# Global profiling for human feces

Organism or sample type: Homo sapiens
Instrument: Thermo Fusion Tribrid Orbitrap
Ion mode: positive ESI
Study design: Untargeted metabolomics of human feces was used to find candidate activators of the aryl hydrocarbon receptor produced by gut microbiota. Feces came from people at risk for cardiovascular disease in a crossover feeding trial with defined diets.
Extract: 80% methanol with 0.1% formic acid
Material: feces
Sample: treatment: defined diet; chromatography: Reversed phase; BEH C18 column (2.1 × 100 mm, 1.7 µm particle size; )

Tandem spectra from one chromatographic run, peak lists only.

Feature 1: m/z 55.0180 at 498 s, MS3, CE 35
50.624;100%

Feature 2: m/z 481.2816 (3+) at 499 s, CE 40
73.029;15%
87.044;28%
89.060;100%
95.086;17%
109.101;11%
133.086;33%
145.101;14%
159.117;10%
161.133;9%
187.148;10%

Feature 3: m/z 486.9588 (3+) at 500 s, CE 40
73.029;12%
87.044;24%
89.060;100%
95.049;5%
99.044;4%
111.044;5%
133.086;34%
137.060;4%
177.112;5%
178.282;6%

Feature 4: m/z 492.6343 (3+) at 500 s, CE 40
73.029;11%
87.044;25%
89.060;100%
95.049;5%
99.044;4%
111.044;6%
113.060;3%
133.086;37%
137.060;3%
177.112;6%

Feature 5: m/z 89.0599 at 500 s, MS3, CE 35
59.235;100%
60.053;99%
64.320;81%
66.634;93%
68.877;84%
69.999;83%
75.383;81%
76.251;85%
76.946;91%
83.998;96%

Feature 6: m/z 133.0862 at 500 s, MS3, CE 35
79.055;46%
105.070;100%
115.054;48%

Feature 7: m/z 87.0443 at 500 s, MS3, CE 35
53.068;74%
64.039;100%

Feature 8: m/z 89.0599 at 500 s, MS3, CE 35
61.939;98%
64.128;97%
66.834;100%
71.539;82%
84.494;87%
85.551;89%

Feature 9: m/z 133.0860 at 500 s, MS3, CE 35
76.659;88%
79.369;100%
85.370;81%
89.060;85%

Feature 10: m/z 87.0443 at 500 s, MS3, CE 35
51.796;87%
51.897;85%
60.569;83%
61.260;91%
64.265;85%
69.589;89%
76.787;88%
78.198;87%
79.837;96%
81.843;100%

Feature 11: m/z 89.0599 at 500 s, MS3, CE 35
60.615;100%
66.571;88%
70.790;74%
74.115;83%
75.987;100%
79.069;75%
81.393;75%
83.913;75%

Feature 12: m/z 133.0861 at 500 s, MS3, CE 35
62.973;70%
70.524;100%
77.599;68%
79.014;67%
92.719;71%
98.926;66%
103.020;69%
117.880;71%
124.047;67%
125.278;68%

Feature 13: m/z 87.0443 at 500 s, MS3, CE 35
50.037;90%
62.133;100%

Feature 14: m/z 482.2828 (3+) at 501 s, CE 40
73.029;13%
81.070;7%
87.044;21%
89.060;100%
90.063;10%
95.086;13%
109.102;7%
121.102;7%
133.086;28%
178.282;10%

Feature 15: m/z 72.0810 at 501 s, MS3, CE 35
55.055;21%
56.050;14%
57.058;27%
66.157;6%
70.066;18%
72.081;100%

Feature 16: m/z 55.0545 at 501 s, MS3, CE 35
52.288;91%
53.038;100%
53.138;87%
53.413;88%

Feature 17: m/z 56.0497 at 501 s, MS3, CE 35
50.414;40%
53.545;38%
54.080;44%
56.050;100%

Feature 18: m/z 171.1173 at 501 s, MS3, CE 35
52.372;20%
56.886;22%
57.128;24%
65.801;20%
148.182;29%
156.094;100%
171.116;36%

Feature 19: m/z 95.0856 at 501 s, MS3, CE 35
51.022;40%
52.495;43%
55.054;80%
67.055;100%
70.776;40%
88.569;40%

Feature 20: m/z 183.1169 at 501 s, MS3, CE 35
148.168;20%
162.604;16%
168.093;25%
178.276;100%
183.117;27%

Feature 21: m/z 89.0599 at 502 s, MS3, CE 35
51.949;91%
53.215;87%
56.400;81%
66.181;85%
66.651;100%
66.957;81%
79.963;96%
84.317;94%
86.491;90%
86.682;81%

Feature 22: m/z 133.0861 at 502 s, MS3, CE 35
73.534;86%
89.618;100%
111.405;100%

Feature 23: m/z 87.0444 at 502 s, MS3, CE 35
50.722;100%
57.602;97%

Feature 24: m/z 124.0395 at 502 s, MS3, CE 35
78.034;21%
80.050;40%
96.044;10%
124.039;100%

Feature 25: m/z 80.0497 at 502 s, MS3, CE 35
53.039;15%
53.840;3%
71.330;2%
80.050;100%

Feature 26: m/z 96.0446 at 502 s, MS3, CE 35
50.378;5%
50.844;4%
54.600;5%
68.050;10%
71.655;4%
78.034;19%
79.591;5%
96.045;100%

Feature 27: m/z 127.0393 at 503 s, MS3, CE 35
50.013;5%
52.634;5%
53.039;10%
77.562;5%
105.271;5%
109.029;7%
116.431;6%
127.039;100%

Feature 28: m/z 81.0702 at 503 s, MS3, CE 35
53.039;87%
71.758;45%
72.246;40%
79.054;100%
81.070;85%

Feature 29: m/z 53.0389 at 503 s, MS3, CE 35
50.640;96%
51.023;100%

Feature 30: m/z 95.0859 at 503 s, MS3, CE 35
50.289;56%
67.055;100%
67.410;55%

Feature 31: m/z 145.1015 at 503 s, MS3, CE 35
86.669;47%
105.069;100%
107.835;41%
130.078;60%
145.102;66%

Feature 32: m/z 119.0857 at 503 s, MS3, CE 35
80.117;46%
91.055;100%
119.085;57%

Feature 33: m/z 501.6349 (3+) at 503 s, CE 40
73.029;13%
81.034;4%
87.044;28%
89.060;100%
95.049;7%
99.044;4%
111.044;6%
133.086;34%
137.060;4%
177.112;4%

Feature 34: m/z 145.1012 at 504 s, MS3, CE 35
59.393;14%
91.054;42%
102.915;14%
105.070;25%
109.807;13%
115.055;22%
117.070;100%

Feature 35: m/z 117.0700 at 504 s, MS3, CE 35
77.461;24%
86.734;23%
91.054;100%
115.055;55%
117.071;64%

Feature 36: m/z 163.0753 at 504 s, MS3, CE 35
91.055;58%
107.050;100%
117.070;38%
148.188;21%

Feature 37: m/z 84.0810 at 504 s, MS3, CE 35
55.055;6%
56.050;44%
61.980;2%
67.055;3%
82.065;7%
84.081;100%

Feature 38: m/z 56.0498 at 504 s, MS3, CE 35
50.005;100%
51.491;99%
53.367;76%

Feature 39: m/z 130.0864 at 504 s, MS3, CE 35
60.887;92%
74.044;90%
74.383;100%
81.775;99%
83.236;98%
89.531;90%
106.084;87%
108.055;89%
117.746;86%
119.743;91%

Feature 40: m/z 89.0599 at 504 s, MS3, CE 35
74.769;100%
85.656;92%

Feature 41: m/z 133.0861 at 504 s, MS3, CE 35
89.061;100%
93.621;63%
105.158;70%
109.857;80%

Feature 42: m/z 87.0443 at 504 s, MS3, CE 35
50.823;100%
50.872;99%

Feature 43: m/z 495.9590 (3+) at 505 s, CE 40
73.029;13%
87.044;26%
89.060;100%
95.049;7%
99.044;4%
111.044;5%
113.060;3%
133.086;30%
137.060;4%
184.074;4%

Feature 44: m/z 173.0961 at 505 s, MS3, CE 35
59.177;15%
91.055;23%
110.846;14%
117.070;100%
145.100;25%
148.179;18%
153.071;19%
155.086;51%
158.073;26%
173.096;47%

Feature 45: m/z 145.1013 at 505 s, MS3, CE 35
91.054;41%
105.071;30%
115.054;30%
116.060;11%
117.070;100%
130.077;12%
145.102;23%

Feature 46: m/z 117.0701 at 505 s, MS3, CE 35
53.335;8%
91.055;100%
115.054;91%
117.070;59%

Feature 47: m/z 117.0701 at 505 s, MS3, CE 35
91.054;100%
115.055;75%
117.070;64%

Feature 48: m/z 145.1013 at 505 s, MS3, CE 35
78.761;20%
91.054;30%
105.070;23%
109.534;19%
115.054;23%
117.070;100%

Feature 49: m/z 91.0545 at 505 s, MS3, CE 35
65.039;58%
76.844;8%
89.039;24%
91.054;100%

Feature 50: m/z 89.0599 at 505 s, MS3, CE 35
70.426;82%
70.513;100%
72.330;77%
73.517;81%
75.981;95%
77.737;69%
78.256;77%
84.684;84%
84.875;76%

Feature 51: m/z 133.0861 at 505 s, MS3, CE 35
60.862;96%
63.346;90%
69.884;91%
75.722;85%
76.027;98%
79.947;95%
85.138;83%
97.394;89%
130.969;84%
131.112;100%

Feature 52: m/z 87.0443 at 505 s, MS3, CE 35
51.114;86%
55.798;86%
63.495;80%
67.750;96%
68.853;80%
70.355;78%
70.756;100%
73.187;90%
79.812;80%
80.465;90%

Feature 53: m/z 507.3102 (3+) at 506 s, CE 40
73.029;12%
73.065;3%
87.044;25%
89.060;100%
95.049;5%
99.044;3%
111.044;6%
133.086;35%
137.060;3%
177.112;5%

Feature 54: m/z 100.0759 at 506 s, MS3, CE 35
51.242;8%
56.050;47%
82.065;9%
100.076;100%

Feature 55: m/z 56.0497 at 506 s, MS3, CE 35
50.226;22%
56.050;100%

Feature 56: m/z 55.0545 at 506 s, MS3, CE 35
50.330;79%
52.517;100%

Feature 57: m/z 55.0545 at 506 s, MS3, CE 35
50.839;77%
50.959;70%
51.698;72%
52.116;100%

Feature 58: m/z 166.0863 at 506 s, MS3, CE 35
79.055;4%
96.081;100%
106.065;33%
107.073;18%
120.081;15%
121.089;4%
122.096;11%
124.076;30%
148.076;5%
166.088;11%

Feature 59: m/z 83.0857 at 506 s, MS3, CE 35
55.054;100%
68.283;12%

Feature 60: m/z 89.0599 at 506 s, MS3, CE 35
64.016;77%
67.929;81%
75.204;86%
81.628;95%
81.639;82%
82.341;90%
82.609;100%
85.548;78%
85.867;87%
86.529;81%
